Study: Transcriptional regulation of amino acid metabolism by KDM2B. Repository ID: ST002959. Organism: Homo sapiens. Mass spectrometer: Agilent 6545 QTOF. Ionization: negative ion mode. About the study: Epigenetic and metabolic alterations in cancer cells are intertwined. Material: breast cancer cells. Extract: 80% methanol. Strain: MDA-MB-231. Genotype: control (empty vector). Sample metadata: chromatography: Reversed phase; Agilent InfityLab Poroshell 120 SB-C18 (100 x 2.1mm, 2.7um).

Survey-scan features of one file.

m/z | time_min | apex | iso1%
208.9826 | 1.76 | 2.6e5 | -
542.0673 | 1.76 | 2.1e5 | -
256.0939 | 1.76 | 1.7e5 | 29
854.1290 | 1.76 | 1.6e5 | -
204.9877 | 1.76 | 1.4e5 | -
564.0486 | 1.76 | 6.5e4 | -
618.0617 | 1.76 | 5.0e4 | -
162.9558 | 1.76 | 4.4e4 | -
587.0301 | 1.76 | 4.3e4 | -
226.9700 | 1.76 | 4.3e4 | -
628.0570 | 1.77 | 1.3e5 | -
359.0487 | 1.77 | 1.2e5 | -
361.0393 | 1.77 | 1.1e5 | -
325.0153 | 1.77 | 1.1e5 | -
224.9989 | 1.77 | 9.0e4 | -
884.0675 | 1.77 | 5.8e4 | -
310.9786 | 1.78 | 3.8e5 | 8
427.0101 | 1.78 | 3.3e5 | 16
368.9629 | 1.78 | 1.6e5 | -
381.0299 | 1.78 | 6.3e4 | -
296.9628 | 1.78 | 6.1e4 | -
286.9341 | 1.78 | 5.6e4 | -
503.0062 | 1.78 | 5.4e4 | -
263.0214 | 1.78 | 4.7e4 | -
277.0374 | 1.78 | 4.4e4 | -
572.0808 | 1.78 | 4.1e4 | -
619.0375 | 1.78 | 4.0e4 | -
524.9872 | 1.78 | 3.9e4 | -
383.0210 | 1.78 | 3.9e4 | -
421.0026 | 1.78 | 3.8e4 | -
213.0011 | 1.79 | 3.7e5 | 9
280.9888 | 1.79 | 3.0e5 | 9
216.0190 | 1.79 | 2.0e5 | -
408.0113 | 1.79 | 1.9e5 | 13
203.0484 | 1.79 | 1.4e5 | -
275.0219 | 1.79 | 1.4e5 | -
332.9609 | 1.79 | 1.3e5 | -
719.9992 | 1.79 | 1.3e5 | -
293.0323 | 1.79 | 1.1e5 | -
291.0530 | 1.79 | 1.1e5 | -
448.9924 | 1.79 | 9.9e4 | -
390.9444 | 1.79 | 9.8e4 | -
347.1099 | 1.79 | 7.7e4 | -
625.9469 | 1.79 | 7.2e4 | -
328.9188 | 1.79 | 7.1e4 | -
604.9052 | 1.79 | 6.7e4 | -
306.9364 | 1.79 | 6.5e4 | -
348.9763 | 1.79 | 4.8e4 | -
330.9160 | 1.79 | 4.7e4 | -
741.9805 | 1.79 | 4.1e4 | -
219.0438 | 1.79 | 4.0e4 | -
412.9271 | 1.79 | 3.8e4 | -
342.0760 | 1.80 | 1.1e5 | -
380.1131 | 1.80 | 6.1e4 | -
308.9342 | 1.80 | 5.9e4 | -
463.9993 | 1.80 | 5.9e4 | -
549.9524 | 1.80 | 5.9e4 | -
576.9099 | 1.80 | 5.2e4 | -
499.9752 | 1.80 | 4.8e4 | 36
603.9654 | 1.80 | 4.7e4 | -
265.0865 | 1.80 | 3.9e4 | -
116.9270 | 1.81 | 1.3e5 | -
261.0229 | 1.81 | 9.7e4 | -
162.8379 | 1.81 | 5.3e4 | -
234.8941 | 1.81 | 5.2e4 | -
460.9534 | 1.81 | 3.7e4 | -
154.9270 | 1.83 | 3.6e5 | -
289.0673 | 1.83 | 2.1e5 | -
243.0619 | 1.83 | 1.5e5 | -
198.9170 | 1.83 | 1.3e5 | -
529.1223 | 1.83 | 1.2e5 | 27
434.1346 | 1.83 | 1.1e5 | -
152.8824 | 1.83 | 5.3e4 | -
228.0637 | 1.83 | 5.1e4 | -
150.8855 | 1.83 | 4.3e4 | -
302.0992 | 1.84 | 3.2e5 | -
164.9560 | 1.84 | 2.5e5 | -
142.9950 | 1.84 | 2.5e5 | -
295.0700 | 1.84 | 9.5e4 | -
660.1562 | 1.84 | 9.3e4 | -
180.9721 | 1.84 | 9.1e4 | -
585.9287 | 1.84 | 7.7e4 | -
682.1395 | 1.84 | 7.2e4 | 36
503.9594 | 1.84 | 6.3e4 | -
190.0009 | 1.84 | 5.3e4 | -
368.0790 | 1.84 | 4.8e4 | -
124.0061 | 1.84 | 4.7e4 | -
238.9312 | 1.84 | 4.2e4 | -
122.0234 | 1.84 | 3.9e4 | -
504.9433 | 1.84 | 3.7e4 | -
204.0424 | 1.85 | 2.9e5 | -
150.0548 | 1.85 | 1.7e5 | -
206.0396 | 1.85 | 9.6e4 | -
131.0335 | 1.85 | 7.1e4 | -
231.0983 | 1.85 | 6.5e4 | -
166.0501 | 1.85 | 5.7e4 | -
170.9433 | 1.85 | 4.1e4 | -
266.0841 | 1.85 | 4.0e4 | -
548.0706 | 1.86 | 1.8e5 | 22
232.0822 | 1.86 | 4.0e4 | -
526.0890 | 1.87 | 3.0e5 | 17
566.1079 | 1.87 | 2.3e5 | 17
755.0764 | 1.87 | 1.2e5 | 27
558.0983 | 1.87 | 1.0e5 | 19
937.2674 | 1.87 | 7.5e4 | 37
504.1077 | 1.87 | 7.2e4 | -
160.8407 | 1.87 | 5.4e4 | -
975.1271 | 1.87 | 5.3e4 | 39
154.0610 | 1.87 | 4.9e4 | -
203.0340 | 1.87 | 3.9e4 | -
484.1250 | 1.87 | 3.7e4 | -
500.1193 | 1.88 | 2.6e5 | 25
348.0472 | 1.88 | 1.8e5 | 16
358.0763 | 1.88 | 1.5e5 | 17
379.1012 | 1.88 | 1.1e5 | -
400.0794 | 1.88 | 8.5e4 | -
225.0612 | 1.88 | 6.5e4 | -
646.0739 | 1.88 | 6.5e4 | -
200.0557 | 1.89 | 1.6e5 | -
388.0661 | 1.89 | 8.5e4 | -
243.9523 | 1.89 | 7.3e4 | -
310.0961 | 1.89 | 4.7e4 | -
240.0487 | 1.90 | 1.4e5 | -
326.0917 | 1.90 | 1.1e5 | -
288.1199 | 1.90 | 9.4e4 | -
641.1369 | 1.90 | 8.3e4 | -
891.2251 | 1.90 | 7.4e4 | -
204.0328 | 1.92 | 1.3e5 | -
339.0151 | 1.92 | 9.8e4 | -
419.1306 | 1.92 | 8.8e4 | -
377.0345 | 1.92 | 6.4e4 | -
913.2078 | 1.92 | 3.9e4 | -
441.1131 | 1.93 | 2.2e5 | -
619.1544 | 1.93 | 1.2e5 | -
98.9476 | 1.93 | 1.2e5 | -
330.0610 | 1.93 | 7.2e4 | -
242.0278 | 1.93 | 6.8e4 | -
82.0282 | 1.93 | 6.5e4 | -
488.0434 | 1.93 | 4.9e4 | -
622.0133 | 1.93 | 3.7e4 | -
295.0340 | 1.94 | 3.3e5 | -
175.0408 | 1.94 | 3.2e5 | -
195.8100 | 1.94 | 3.2e5 | -
176.0361 | 1.94 | 2.3e5 | -
126.0187 | 1.94 | 1.8e5 | -
327.9600 | 1.94 | 1.5e5 | -
657.0135 | 1.94 | 1.5e5 | 18
245.0777 | 1.94 | 1.4e5 | -
231.0301 | 1.94 | 1.2e5 | -
593.0421 | 1.94 | 8.5e4 | -
205.0515 | 1.94 | 6.4e4 | -
358.1261 | 1.94 | 6.4e4 | -
211.9960 | 1.94 | 6.2e4 | -
341.0301 | 1.94 | 5.2e4 | -
311.1015 | 1.94 | 5.1e4 | -
407.1242 | 1.94 | 4.9e4 | -
125.1294 | 1.94 | 4.7e4 | -
238.0386 | 1.94 | 4.6e4 | -
233.9783 | 1.94 | 4.1e4 | -
352.9924 | 1.94 | 4.0e4 | -
174.0396 | 1.95 | 3.8e5 | -
554.1242 | 1.95 | 2.3e5 | 30
347.0473 | 1.95 | 2.3e5 | -
581.1090 | 1.95 | 1.3e5 | -
399.0185 | 1.95 | 1.2e5 | -
100.0072 | 1.95 | 1.0e5 | -
88.0025 | 1.95 | 7.0e4 | -
218.0663 | 1.95 | 6.2e4 | -
678.9948 | 1.95 | 6.1e4 | -
201.8013 | 1.95 | 5.3e4 | -
170.9900 | 1.95 | 3.8e4 | -
172.0412 | 1.95 | 3.8e4 | -
137.0342 | 1.96 | 2.9e5 | -
337.0186 | 1.96 | 2.9e5 | -
595.0953 | 1.96 | 1.5e5 | 23
522.9871 | 1.96 | 1.3e5 | -
201.9668 | 1.96 | 1.1e5 | -
520.0654 | 1.96 | 9.8e4 | -
213.0121 | 1.96 | 9.0e4 | -
617.0771 | 1.96 | 7.8e4 | -
457.1012 | 1.96 | 6.3e4 | -
687.9427 | 1.96 | 6.1e4 | -
163.0045 | 1.96 | 5.2e4 | -
929.0834 | 1.96 | 5.0e4 | 43
867.1653 | 1.96 | 5.0e4 | -
435.1188 | 1.96 | 4.9e4 | -
349.9429 | 1.96 | 4.3e4 | -
197.8069 | 1.97 | 3.8e5 | -
288.8765 | 1.97 | 3.2e5 | 8
199.8043 | 1.97 | 1.8e5 | -
543.9659 | 1.97 | 1.6e5 | -
542.0471 | 1.97 | 1.2e5 | -
292.8711 | 1.97 | 9.7e4 | -
460.0439 | 1.97 | 7.9e4 | -
588.0751 | 1.97 | 7.4e4 | 40
600.0312 | 1.97 | 7.4e4 | -
845.1828 | 1.97 | 7.0e4 | -
268.0496 | 1.97 | 4.7e4 | -
466.0513 | 1.99 | 1.8e5 | 23
311.0866 | 1.99 | 9.0e4 | -
564.0284 | 1.99 | 4.8e4 | -
190.0008 | 1.99 | 4.5e4 | -
102.0182 | 1.99 | 3.7e4 | -
116.0339 | 2.00 | 2.3e5 | -
264.0103 | 2.00 | 1.2e5 | -
275.0888 | 2.00 | 1.1e5 | -
253.9812 | 2.00 | 5.8e4 | -
178.0155 | 2.00 | 5.3e4 | -
247.0935 | 2.00 | 4.0e4 | -
154.9270 | 2.00 | 1.4e5 | -
321.0761 | 2.00 | 9.7e4 | -
144.0337 | 2.00 | 8.7e4 | -
218.0198 | 2.00 | 6.0e4 | -
502.0279 | 2.00 | 4.5e4 | -
387.2243 | 2.00 | 4.3e4 | -
258.1823 | 2.02 | 3.7e5 | 17
92.9265 | 2.02 | 2.5e5 | -
400.0789 | 2.02 | 2.0e5 | -
295.0928 | 2.02 | 1.3e5 | -
157.0105 | 2.02 | 1.3e5 | -
438.0822 | 2.02 | 1.0e5 | -
294.1587 | 2.02 | 6.1e4 | -
228.0482 | 2.02 | 5.5e4 | -
576.9103 | 2.02 | 3.6e4 | -
285.1065 | 2.03 | 9.8e4 | -
410.0877 | 2.03 | 6.3e4 | -
253.0961 | 2.03 | 5.3e4 | -
187.1081 | 2.03 | 4.8e4 | -
219.0309 | 2.03 | 4.7e4 | -
315.0959 | 2.03 | 3.7e4 | -
148.9513 | 2.04 | 3.3e5 | -
339.0803 | 2.04 | 1.3e5 | -
655.1093 | 2.05 | 3.0e5 | 27
346.0569 | 2.05 | 1.5e5 | -
267.9968 | 2.05 | 1.0e5 | -
354.0615 | 2.05 | 8.5e4 | -
600.1709 | 2.05 | 4.6e4 | -
428.1650 | 2.05 | 4.3e4 | -
939.2038 | 2.05 | 3.9e4 | -
338.0665 | 2.06 | 3.8e5 | -
709.1212 | 2.06 | 3.0e5 | 26
102.0546 | 2.06 | 2.5e5 | -
917.2193 | 2.06 | 2.4e5 | 70
322.0717 | 2.06 | 2.0e5 | -
182.9904 | 2.06 | 1.3e5 | -
649.0999 | 2.06 | 1.2e5 | 34
864.6431 | 2.06 | 1.1e5 | 61
731.1029 | 2.06 | 1.1e5 | 29
822.1909 | 2.06 | 9.1e4 | -
789.0891 | 2.06 | 8.3e4 | -
585.0230 | 2.06 | 6.8e4 | 45
569.5586 | 2.06 | 6.0e4 | 45
865.1440 | 2.06 | 5.5e4 | 124
126.0546 | 2.06 | 5.3e4 | -
717.0349 | 2.06 | 4.3e4 | -
875.6348 | 2.06 | 4.2e4 | 73
231.0142 | 2.06 | 4.1e4 | -
628.1463 | 2.06 | 3.8e4 | -
1118.1435 | 2.06 | 3.8e4 | -
1034.2383 | 2.06 | 3.8e4 | -
421.0846 | 2.07 | 1.4e5 | -
272.0176 | 2.07 | 1.2e5 | -
308.0156 | 2.07 | 1.2e5 | -
84.9496 | 2.07 | 1.2e5 | -
100.0753 | 2.07 | 1.1e5 | -
304.0612 | 2.07 | 8.7e4 | -
928.2112 | 2.07 | 8.3e4 | 98
365.9997 | 2.07 | 6.2e4 | -
844.1718 | 2.07 | 6.0e4 | -
214.0521 | 2.07 | 5.4e4 | -
274.0152 | 2.07 | 5.4e4 | -
700.1158 | 2.07 | 3.8e4 | -
415.0764 | 2.07 | 3.8e4 | -
948.4312 | 2.07 | 3.8e4 | -
203.1028 | 2.07 | 3.6e4 | -
286.0335 | 2.09 | 2.8e5 | 13
397.0919 | 2.09 | 1.5e5 | -
278.0257 | 2.09 | 1.0e5 | -
326.0491 | 2.09 | 9.8e4 | -
224.0324 | 2.09 | 6.0e4 | -
453.1130 | 2.09 | 3.8e4 | -
558.5669 | 2.09 | 3.8e4 | -
292.0482 | 2.10 | 1.5e5 | -
627.1408 | 2.10 | 4.6e4 | -
293.0815 | 2.10 | 4.2e4 | -
340.0590 | 2.10 | 4.0e4 | -
362.1027 | 2.11 | 3.0e5 | 18
391.1129 | 2.11 | 2.5e5 | 23
299.0374 | 2.11 | 1.9e5 | -
262.0570 | 2.12 | 1.8e5 | -
531.1086 | 2.12 | 1.3e5 | 19
359.0729 | 2.12 | 1.1e5 | -
413.0944 | 2.12 | 1.1e5 | 20
932.2139 | 2.12 | 5.0e4 | -
451.1095 | 2.12 | 4.8e4 | -
311.0502 | 2.12 | 4.4e4 | -
372.1052 | 2.12 | 3.9e4 | -
331.0445 | 2.12 | 3.9e4 | -
424.1373 | 2.13 | 3.2e5 | 21
216.0424 | 2.13 | 2.7e5 | -
226.0718 | 2.13 | 2.0e5 | -
212.0556 | 2.13 | 1.7e5 | -
150.0549 | 2.13 | 1.4e5 | -
111.0185 | 2.13 | 1.3e5 | -
341.0384 | 2.13 | 1.1e5 | -
300.0256 | 2.13 | 9.7e4 | -
228.0873 | 2.13 | 8.2e4 | -
278.0433 | 2.13 | 7.6e4 | -
230.0665 | 2.13 | 7.3e4 | -
131.0336 | 2.13 | 7.0e4 | -
333.0935 | 2.13 | 6.2e4 | -
441.0811 | 2.13 | 6.2e4 | -
357.0550 | 2.13 | 6.2e4 | -
586.1775 | 2.13 | 5.1e4 | -
253.9990 | 2.13 | 5.1e4 | -
553.0898 | 2.13 | 5.0e4 | -
379.9915 | 2.13 | 4.3e4 | -
739.9758 | 2.13 | 4.0e4 | -
205.0348 | 2.14 | 1.6e5 | -
572.1189 | 2.14 | 1.3e5 | 25
545.0995 | 2.14 | 1.1e5 | 26
327.0237 | 2.14 | 9.8e4 | -
284.0413 | 2.14 | 7.0e4 | -
523.1175 | 2.14 | 6.3e4 | 25
264.0278 | 2.14 | 6.2e4 | -
265.0498 | 2.14 | 4.9e4 | -
663.1138 | 2.16 | 3.1e5 | 22
110.0234 | 2.16 | 2.7e5 | -
418.0410 | 2.16 | 2.5e5 | -
358.0184 | 2.16 | 1.3e5 | 12
498.0059 | 2.16 | 1.1e5 | 16
404.0648 | 2.16 | 1.0e5 | -
410.0314 | 2.16 | 9.9e4 | -
316.0418 | 2.16 | 7.7e4 | -
685.0980 | 2.16 | 7.5e4 | -
533.1726 | 2.16 | 5.7e4 | 28
328.0480 | 2.16 | 5.2e4 | -
338.9883 | 2.16 | 4.7e4 | -
462.0038 | 2.16 | 3.7e4 | -
160.0605 | 2.17 | 3.4e5 | -
400.0029 | 2.17 | 1.3e5 | -
440.0224 | 2.17 | 1.2e5 | -
187.1080 | 2.17 | 6.7e4 | -
282.0053 | 2.17 | 5.8e4 | -
827.0586 | 2.17 | 3.8e4 | -
99.0073 | 2.18 | 3.1e5 | -
294.0583 | 2.18 | 1.0e5 | -
214.9958 | 2.18 | 4.2e4 | -
252.0983 | 2.18 | 4.1e4 | -
330.0352 | 2.18 | 3.7e4 | -
185.0060 | 2.19 | 2.2e5 | -
584.1402 | 2.19 | 1.8e5 | 29
257.0277 | 2.19 | 9.3e4 | -
251.0708 | 2.19 | 6.6e4 | -
236.9779 | 2.19 | 5.1e4 | -
485.1014 | 2.20 | 1.4e5 | 17
380.0931 | 2.20 | 4.6e4 | -
259.0052 | 2.20 | 4.3e4 | -
275.0001 | 2.22 | 6.1e4 | -
276.0257 | 2.22 | 5.3e4 | -
246.0169 | 2.23 | 3.1e5 | 10
245.1141 | 2.23 | 2.3e5 | -
261.0279 | 2.23 | 1.9e5 | -
144.0289 | 2.23 | 1.1e5 | -
325.0651 | 2.24 | 3.8e5 | 13
285.0734 | 2.24 | 3.4e5 | 11
157.0107 | 2.24 | 1.0e5 | -
361.0428 | 2.24 | 5.3e4 | -
403.1294 | 2.25 | 6.3e4 | -
206.0478 | 2.25 | 6.0e4 | -
383.0236 | 2.25 | 3.7e4 | -
92.9266 | 2.26 | 3.3e5 | -
94.9236 | 2.26 | 2.3e5 | -
178.0168 | 2.26 | 1.1e5 | -
453.0671 | 2.26 | 7.2e4 | 20
231.1349 | 2.26 | 5.9e4 | -
201.8015 | 2.26 | 5.9e4 | -
235.9260 | 2.28 | 4.0e4 | -
213.8884 | 2.28 | 3.7e4 | -
102.9553 | 2.29 | 3.3e5 | -
154.9270 | 2.29 | 1.3e5 | -
139.0059 | 2.29 | 4.6e4 | -
678.0972 | 2.29 | 4.5e4 | -
189.0205 | 2.30 | 1.6e5 | -
142.9950 | 2.31 | 1.8e5 | -
132.9450 | 2.31 | 9.6e4 | -
116.0339 | 2.32 | 1.2e5 | -
364.1190 | 2.32 | 8.0e4 | -
418.0712 | 2.32 | 7.8e4 | 13
217.1186 | 2.32 | 7.5e4 | -
400.0332 | 2.32 | 6.7e4 | -
410.0611 | 2.32 | 6.4e4 | -
641.1918 | 2.32 | 5.2e4 | 30
380.0475 | 2.32 | 4.2e4 | -
289.0583 | 2.32 | 4.1e4 | -
795.1797 | 2.33 | 8.4e4 | 40
198.9172 | 2.33 | 5.2e4 | -
106.0212 | 2.33 | 4.2e4 | -
336.0874 | 2.34 | 3.0e5 | 13
386.0956 | 2.34 | 2.5e5 | 30
